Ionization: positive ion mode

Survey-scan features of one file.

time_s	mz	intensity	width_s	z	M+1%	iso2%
13	186.972	1.1e2	30	-	-	-
13	114.959	3.6e1	18	-	-	-
18	147.950	3.7e1	10	-	-	-
19	297.083	4.3e1	18	-	-	-
23	147.952	3.4e1	13	-	-	-
29	114.956	3.6e1	4	-	-	-
36	114.960	4.3e1	9	-	-	-
37	117.957	3.7e1	5	-	-	-
40	297.080	4.3e1	24	-	-	-
44	198.939	4.0e2	4	-	-	-
44	182.962	3.3e2	4	-	-	-
44	111.009	2.5e2	5	-	-	-
44	112.006	2.4e2	5	-	-	-
44	146.164	2.1e2	6	1	10	-
44	214.916	1.4e2	4	-	-	-
44	128.018	1.4e2	4	-	-	-
44	225.987	9.2e1	4	-	-	-
44	151.035	9.2e1	4	-	-	-
44	183.962	8.9e1	6	-	-	-
44	114.987	7.1e1	4	-	-	-
44	129.138	3.2e1	5	-	-	-
45	223.988	2.3e2	5	-	-	-
45	149.953	1.2e2	4	-	-	-
45	151.951	8.0e1	4	-	-	-
45	238.884	7.8e1	5	-	-	-
45	105.963	5.6e1	4	-	-	-
46	131.128	1.4e2	5	-	-	-
49	212.845	4.5e2	3	-	-	-
51	185.030	2.3e3	3	-	-	-
51	222.029	1.9e2	3	-	-	-
52	101.070	2.2e2	3	-	-	-
52	102.055	1.2e2	3	-	-	-
52	149.082	1.0e2	4	-	-	-
53	104.106	3.0e2	6	-	-	-
53	713.127	1.5e2	5	-	-	-
55	177.061	6.0e1	5	-	-	-
56	191.100	3.6e2	5	-	-	-
56	297.083	4.1e1	5	-	-	-
57	147.074	1.1e3	7	-	-	-
57	343.123	5.8e2	4	-	-	-
57	286.089	5.4e2	3	-	-	-
57	116.069	4.5e2	5	-	-	-
57	197.064	3.1e2	4	-	-	-
57	276.118	1.5e2	3	-	-	-
57	299.124	1.2e2	4	-	-	-
57	250.074	6.7e1	5	-	-	-
57	447.037	6.1e1	5	-	-	-
58	196.060	1.1e3	6	-	-	-
58	124.037	6.5e2	3	-	-	-
58	439.145	5.2e2	3	-	-	-
58	543.130	1.9e2	6	-	-	-
58	127.038	1.5e2	6	-	-	-
58	365.100	1.0e2	8	-	-	-
58	263.088	7.8e1	7	-	-	-
58	175.108	6.8e1	8	-	-	-
58	163.060	5.9e1	7	-	-	-
58	444.114	4.5e1	7	-	-	-
58	134.081	3.5e1	6	-	-	-
59	381.074	1.4e3	4	1	17	14
59	358.125	2.9e2	4	-	-	-
59	489.188	1.4e2	4	-	-	-
59	145.048	8.3e1	6	-	-	-
59	594.100	7.7e1	5	-	-	-
59	742.160	6.1e1	4	-	-	-
59	692.069	5.3e1	5	-	-	-
59	271.072	4.7e1	6	-	-	-
60	244.092	2.9e2	6	-	-	-
61	533.060	3.0e2	8	1	23	41
61	386.001	3.4e1	7	-	-	-
62	118.085	1.5e2	6	-	-	-
62	460.201	6.0e1	6	-	-	-
63	497.011	6.5e1	6	-	-	-
64	660.934	3.4e1	5	-	-	-
65	234.022	5.1e1	4	-	-	-
66	398.990	3.4e1	5	-	-	-
67	236.956	5.8e1	8	-	-	-
68	326.966	8.4e1	9	1	19	-
68	277.973	6.4e1	10	-	-	-
68	321.960	3.8e1	10	-	-	-
68	396.993	3.4e1	11	-	-	-
69	324.969	1.9e2	11	-	-	-
69	231.974	1.3e2	13	-	-	-
69	233.969	6.4e1	14	-	-	-
69	277.968	5.9e1	8	-	-	-
69	169.973	3.8e1	7	-	-	-
69	238.947	3.8e1	11	-	-	-
70	187.976	3.6e1	4	-	-	-
71	236.952	5.8e1	12	-	-	-
72	186.978	4.4e1	17	-	-	-
72	297.078	3.8e1	15	-	-	-
74	256.079	2.8e2	6	-	-	-
74	124.038	1.6e2	7	-	-	-
74	142.989	3.6e1	24	-	-	-
75	158.961	3.7e1	12	-	-	-
78	250.013	9.1e1	5	-	-	-
78	184.985	8.9e1	19	-	-	-
78	139.986	3.8e1	24	-	-	-
79	212.056	4.7e2	5	-	-	-
79	118.085	1.6e2	5	-	-	-
79	329.134	1.4e2	3	-	-	-
79	358.126	4.9e1	4	-	-	-
79	297.082	3.9e1	39	-	-	-
80	348.067	1.0e2	6	-	-	-
80	130.087	5.4e1	5	-	-	-
80	171.990	4.1e1	4	-	-	-
82	139.049	4.9e1	4	-	-	-
83	115.964	1.7e2	6	-	-	-
83	187.985	1.5e2	5	-	-	-
83	205.986	1.2e2	4	-	-	-
83	117.960	6.8e1	5	-	-	-
83	229.011	6.2e1	6	-	-	-
83	192.965	6.0e1	6	-	-	-
83	338.985	4.1e1	4	-	-	-
84	187.983	1.4e2	11	-	-	-
84	159.990	6.3e1	4	-	-	-
84	230.998	3.7e1	7	-	-	-
86	141.958	5.9e1	6	-	-	-
88	308.084	1.9e3	8	-	-	-
88	159.970	8.0e1	4	-	-	-
88	155.975	3.9e1	4	-	-	-
88	186.982	3.5e1	6	-	-	-
89	286.091	2.0e2	5	-	-	-
89	150.058	8.9e1	7	-	-	-
89	199.002	4.3e1	6	-	-	-
90	309.091	7.2e2	6	-	-	-
90	179.048	2.8e2	7	-	-	-
90	251.068	7.1e1	4	-	-	-
90	162.021	5.0e1	4	-	-	-
90	123.055	4.7e1	4	-	-	-
90	625.991	3.7e1	5	-	-	-
90	455.144	3.4e1	8	-	-	-
90	625.000	3.3e1	4	-	-	-
91	440.976	7.7e2	6	-	-	-
91	437.967	2.9e2	6	-	-	-
91	393.978	1.9e2	5	-	-	-
91	139.001	1.6e2	5	-	-	-
91	454.148	1.2e2	10	-	-	-
91	568.855	7.3e1	7	-	-	-
91	294.962	6.4e1	11	-	-	-
91	175.024	5.1e1	5	-	-	-
92	442.973	3.6e2	7	-	-	-
92	289.977	2.8e2	6	-	-	-
92	129.018	2.3e2	5	-	-	-
92	291.971	1.5e2	6	-	-	-
92	436.134	1.5e2	10	1	17	-
92	433.977	9.5e1	5	-	-	-
92	157.013	7.2e1	7	-	-	-
92	294.957	6.8e1	7	-	-	-
92	204.962	4.6e1	7	-	-	-
92	111.008	4.5e1	7	-	-	-
92	201.955	4.5e1	8	-	-	-
92	147.030	4.3e1	5	-	-	-
92	424.964	3.2e1	4	-	-	-
97	377.996	8.5e1	7	-	-	-
98	131.053	9.2e1	8	-	-	-
99	130.046	7.7e2	9	-	-	-
99	315.010	3.9e2	6	-	-	-
99	317.006	1.8e2	6	-	-	-
99	444.050	1.2e2	6	-	-	-
99	259.091	6.6e1	4	-	-	-
99	229.975	4.5e1	8	-	-	-
99	314.014	4.2e1	5	-	-	-
99	313.009	3.5e1	6	-	-	-
100	231.974	3.1e2	8	1	12	41
100	228.969	4.4e1	9	-	-	-
102	186.976	6.9e1	11	-	-	-
105	184.984	1.2e2	21	-	-	-
105	142.992	3.3e1	38	-	-	-
106	141.960	8.2e1	16	-	-	-
106	139.988	4.6e1	11	-	-	-
107	143.959	3.1e2	19	1	7	46
107	101.965	9.0e1	20	-	-	-
107	114.958	3.9e1	8	-	-	-
108	140.995	9.0e1	21	-	-	-
109	286.088	2.5e2	5	-	-	-
109	154.968	3.3e1	21	-	-	-
110	332.131	6.4e2	4	-	-	-
110	270.095	2.3e2	5	-	-	-
110	124.039	9.4e1	6	-	-	-
110	324.987	4.1e1	9	-	-	-
112	341.100	1.2e3	3	-	-	-
112	145.048	2.6e2	3	-	-	-
112	466.110	2.5e2	4	-	-	-
112	163.059	1.5e2	6	-	-	-
112	209.100	1.4e2	3	-	-	-
112	600.992	1.0e2	4	-	-	-
112	457.050	9.1e1	4	-	-	-
112	509.093	7.4e1	4	-	-	-
113	311.027	2.0e2	6	-	-	-
113	313.023	1.5e2	7	-	-	-
113	127.038	1.1e2	7	-	-	-
113	396.140	8.5e1	6	-	-	-
113	308.085	5.7e1	11	-	-	-
114	383.045	5.6e2	3	-	-	-
114	182.080	3.2e2	4	-	-	-
114	307.076	1.7e2	5	2	33	-
114	165.054	1.4e2	4	-	-	-
114	281.052	3.6e1	6	-	-	-
114	346.050	3.2e1	5	-	-	-
115	113.023	2.6e2	4	-	-	-
